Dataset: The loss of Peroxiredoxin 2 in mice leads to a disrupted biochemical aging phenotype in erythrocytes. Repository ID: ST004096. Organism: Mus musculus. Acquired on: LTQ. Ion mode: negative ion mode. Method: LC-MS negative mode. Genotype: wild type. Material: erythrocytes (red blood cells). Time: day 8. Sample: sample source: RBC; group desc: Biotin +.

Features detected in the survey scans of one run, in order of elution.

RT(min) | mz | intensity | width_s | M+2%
4.65 | 588.0 | 1.4e3 | 3 | -
4.65 | 328.9 | 5.7e3 | 5 | -
4.65 | 377.0 | 5.4e3 | 4 | -
4.65 | 386.8 | 4.0e3 | 5 | -
4.65 | 314.4 | 2.1e3 | 3 | -
4.65 | 673.5 | 2.0e3 | 3 | -
4.65 | 632.7 | 1.9e3 | 3 | -
4.65 | 597.8 | 1.7e3 | 2 | -
4.65 | 661.9 | 1.7e3 | 2 | -
4.65 | 504.8 | 1.6e3 | 5 | -
4.65 | 514.7 | 1.6e3 | 3 | -
4.65 | 435.8 | 1.5e3 | 9 | -
4.65 | 664.2 | 1.3e3 | 4 | -
4.65 | 346.2 | 1.3e3 | 6 | -
4.65 | 410.2 | 1.3e3 | 4 | -
4.66 | 140.2 | 2.9e3 | 6 | -
4.66 | 339.4 | 2.4e3 | 13 | -
4.66 | 485.3 | 2.1e3 | 5 | -
4.66 | 348.3 | 2.1e3 | 8 | -
4.66 | 522.9 | 2.0e3 | 5 | -
4.66 | 584.4 | 1.6e3 | 5 | -
4.66 | 304.2 | 1.4e3 | 5 | -
4.67 | 356.1 | 3.5e3 | 6 | -
4.67 | 372.2 | 2.9e3 | 5 | -
4.67 | 483.3 | 2.0e3 | 3 | -
4.67 | 332.4 | 1.8e3 | 5 | -
4.67 | 443.2 | 1.6e3 | 6 | -
4.67 | 565.0 | 1.5e3 | 4 | -
4.67 | 541.5 | 1.4e3 | 6 | -
4.68 | 264.4 | 3.1e3 | 13 | -
4.68 | 479.6 | 2.3e3 | 3 | -
4.68 | 430.5 | 2.0e3 | 4 | -
4.68 | 290.0 | 1.8e3 | 2 | -
4.68 | 793.9 | 1.7e3 | 4 | -
4.68 | 544.2 | 1.6e3 | 3 | -
4.68 | 260.1 | 1.6e3 | 4 | -
4.68 | 568.5 | 1.6e3 | 4 | -
4.68 | 310.4 | 1.5e3 | 8 | -
4.68 | 620.2 | 1.5e3 | 4 | -
4.68 | 608.4 | 1.4e3 | 12 | -
4.68 | 626.3 | 1.4e3 | 7 | -
4.68 | 582.2 | 2.3e3 | 2 | -
4.68 | 221.1 | 2.0e3 | 8 | -
4.68 | 327.8 | 1.9e3 | 5 | -
4.68 | 335.7 | 1.9e3 | 6 | -
4.68 | 598.3 | 1.9e3 | 3 | -
4.68 | 500.0 | 1.7e3 | 3 | -
4.68 | 631.1 | 1.6e3 | 4 | -
4.68 | 402.8 | 1.6e3 | 4 | -
4.68 | 495.7 | 1.5e3 | 5 | -
4.68 | 600.7 | 1.5e3 | 4 | -
4.68 | 291.1 | 1.5e3 | 8 | -
4.68 | 583.5 | 1.4e3 | 6 | -
4.68 | 666.6 | 1.3e3 | 3 | -
4.68 | 564.2 | 1.3e3 | 2 | -
4.69 | 418.4 | 5.4e3 | 13 | -
4.69 | 524.3 | 4.4e3 | 4 | -
4.69 | 309.1 | 1.9e3 | 3 | -
4.69 | 439.5 | 1.8e3 | 4 | -
4.69 | 413.6 | 1.8e3 | 4 | -
4.69 | 352.6 | 1.5e3 | 6 | -
4.69 | 545.3 | 1.5e3 | 3 | -
4.69 | 637.5 | 1.4e3 | 2 | -
4.69 | 475.9 | 1.4e3 | 4 | -
4.69 | 453.6 | 1.3e3 | 5 | -
4.70 | 524.0 | 3.5e3 | 8 | -
4.70 | 502.2 | 2.7e3 | 5 | -
4.70 | 492.5 | 2.1e3 | 4 | -
4.70 | 413.0 | 1.9e3 | 7 | -
4.70 | 596.4 | 1.6e3 | 5 | -
4.70 | 609.9 | 1.5e3 | 3 | -
4.70 | 459.7 | 1.5e3 | 5 | -
4.70 | 375.5 | 1.3e3 | 2 | -
4.70 | 554.2 | 1.3e3 | 3 | -
4.70 | 268.4 | 3.0e3 | 4 | -
4.70 | 367.7 | 2.0e3 | 10 | -
4.70 | 358.2 | 1.8e3 | 4 | -
4.70 | 427.5 | 1.6e3 | 4 | -
4.70 | 593.2 | 1.6e3 | 4 | -
4.70 | 248.2 | 1.5e3 | 7 | -
4.71 | 330.6 | 6.7e3 | 7 | -
4.71 | 373.6 | 2.5e3 | 6 | -
4.71 | 480.6 | 2.0e3 | 3 | -
4.71 | 374.6 | 2.0e3 | 7 | -
4.71 | 366.3 | 1.9e3 | 14 | -
4.71 | 497.7 | 1.5e3 | 6 | -
4.71 | 444.5 | 1.3e3 | 4 | -
4.71 | 716.5 | 1.3e3 | 4 | -
4.72 | 350.8 | 2.2e3 | 7 | -
4.72 | 376.4 | 1.9e3 | 12 | -
4.72 | 530.7 | 1.8e3 | 4 | -
4.72 | 391.8 | 1.4e3 | 5 | -
4.73 | 439.9 | 3.1e3 | 2 | -
4.73 | 370.6 | 2.7e3 | 5 | -
4.73 | 343.4 | 2.0e3 | 4 | -
4.73 | 323.0 | 1.9e3 | 3 | -
4.73 | 384.8 | 1.9e3 | 3 | -
4.73 | 446.4 | 1.8e3 | 8 | -
4.73 | 502.5 | 1.6e3 | 4 | -
4.73 | 542.2 | 1.5e3 | 4 | -
4.73 | 271.3 | 5.2e3 | 4 | -
4.73 | 476.3 | 2.7e3 | 7 | -
4.73 | 544.6 | 1.8e3 | 7 | -
4.73 | 406.9 | 1.5e3 | 9 | -
4.73 | 424.3 | 1.3e3 | 7 | -
4.74 | 355.2 | 2.9e3 | 6 | -
4.74 | 484.6 | 2.6e3 | 13 | -
4.74 | 518.6 | 2.5e3 | 3 | -
4.74 | 326.4 | 2.2e3 | 7 | -
4.74 | 408.8 | 2.1e3 | 3 | -
4.74 | 492.0 | 1.6e3 | 12 | -
4.74 | 339.2 | 1.5e3 | 2 | -
4.74 | 528.2 | 1.4e3 | 2 | -
4.74 | 407.7 | 1.3e3 | 6 | -
4.75 | 417.5 | 3.1e3 | 9 | -
4.75 | 432.8 | 2.6e3 | 9 | -
4.75 | 469.3 | 2.0e3 | 8 | -
4.75 | 428.6 | 2.0e3 | 3 | -
4.75 | 274.0 | 1.8e3 | 3 | -
4.75 | 508.5 | 1.7e3 | 4 | -
4.75 | 589.4 | 1.6e3 | 7 | -
4.75 | 490.5 | 1.4e3 | 3 | -
4.75 | 573.0 | 1.4e3 | 2 | -
4.76 | 328.4 | 3.6e3 | 5 | -
4.76 | 310.5 | 2.6e3 | 4 | -
4.76 | 340.7 | 2.4e3 | 7 | -
4.76 | 518.1 | 2.2e3 | 6 | -
4.76 | 582.4 | 2.0e3 | 1 | -
4.76 | 646.8 | 1.9e3 | 6 | -
4.76 | 458.7 | 1.9e3 | 6 | -
4.76 | 501.7 | 1.8e3 | 3 | -
4.76 | 794.6 | 1.8e3 | 6 | -
4.76 | 606.7 | 1.7e3 | 6 | -
4.76 | 562.4 | 1.4e3 | 4 | -
4.76 | 629.9 | 1.3e3 | 4 | -
4.76 | 368.9 | 1.3e3 | 5 | -
4.76 | 464.9 | 1.3e3 | 4 | -
4.76 | 400.2 | 3.3e3 | 3 | -
4.76 | 591.9 | 2.7e3 | 5 | -
4.76 | 343.0 | 2.6e3 | 6 | -
4.76 | 500.6 | 2.0e3 | 9 | -
4.76 | 423.4 | 1.7e3 | 7 | -
4.76 | 409.7 | 1.7e3 | 3 | -
4.76 | 368.4 | 1.6e3 | 4 | -
4.76 | 595.2 | 1.5e3 | 8 | -
4.76 | 463.1 | 1.5e3 | 4 | -
4.77 | 416.2 | 2.5e3 | 5 | -
4.77 | 492.9 | 2.3e3 | 5 | -
4.77 | 392.6 | 2.3e3 | 16 | -
4.77 | 331.6 | 2.3e3 | 12 | -
4.77 | 460.0 | 2.2e3 | 2 | -
4.77 | 494.7 | 2.1e3 | 3 | -
4.77 | 287.3 | 2.1e3 | 3 | -
4.77 | 310.2 | 2.0e3 | 3 | -
4.77 | 624.4 | 1.8e3 | 2 | -
4.77 | 468.5 | 1.7e3 | 3 | -
4.77 | 419.3 | 1.5e3 | 7 | -
4.77 | 393.9 | 1.5e3 | 5 | -
4.77 | 421.0 | 1.5e3 | 5 | -
4.77 | 496.3 | 1.4e3 | 4 | -
4.77 | 854.9 | 1.4e3 | 3 | -
4.78 | 309.3 | 2.6e3 | 4 | -
4.78 | 415.4 | 2.2e3 | 6 | -
4.78 | 450.7 | 2.0e3 | 3 | -
4.78 | 435.0 | 2.0e3 | 10 | -
4.78 | 394.3 | 1.6e3 | 5 | -
4.78 | 481.5 | 1.5e3 | 3 | -
4.78 | 346.1 | 1.5e3 | 5 | -
4.78 | 639.5 | 1.4e3 | 6 | -
4.78 | 488.4 | 1.4e3 | 3 | -
4.78 | 560.1 | 1.3e3 | 3 | -
4.78 | 809.5 | 1.3e3 | 4 | -
4.78 | 634.6 | 1.3e3 | 3 | -
4.79 | 404.7 | 1.8e3 | 4 | -
4.79 | 358.8 | 1.7e3 | 9 | -
4.79 | 642.9 | 1.6e3 | 3 | -
4.79 | 477.7 | 1.4e3 | 5 | -
4.79 | 541.7 | 1.3e3 | 3 | -
4.80 | 462.0 | 3.2e3 | 3 | -
4.80 | 451.5 | 1.7e3 | 11 | -
4.80 | 457.0 | 1.7e3 | 4 | -
4.80 | 571.8 | 1.6e3 | 4 | -
4.80 | 501.5 | 1.5e3 | 4 | -
4.80 | 515.8 | 1.4e3 | 6 | -
4.80 | 412.6 | 1.4e3 | 8 | -
4.80 | 683.8 | 1.3e3 | 5 | -
4.80 | 364.2 | 6.4e3 | 10 | -
4.80 | 859.0 | 4.8e3 | 3 | -
4.80 | 399.1 | 3.3e3 | 4 | -
4.80 | 460.8 | 2.6e3 | 4 | -
4.80 | 393.0 | 2.6e3 | 2 | -
4.80 | 387.6 | 1.7e3 | 5 | -
4.80 | 447.0 | 1.6e3 | 5 | -
4.80 | 395.0 | 1.3e3 | 3 | -
4.80 | 618.5 | 1.3e3 | 3 | -
4.81 | 106.1 | 1.3e4 | 4 | -
4.81 | 403.8 | 2.1e3 | 5 | -
4.81 | 406.0 | 1.9e3 | 4 | -
4.81 | 409.1 | 1.6e3 | 4 | -
4.81 | 384.1 | 1.6e3 | 11 | -
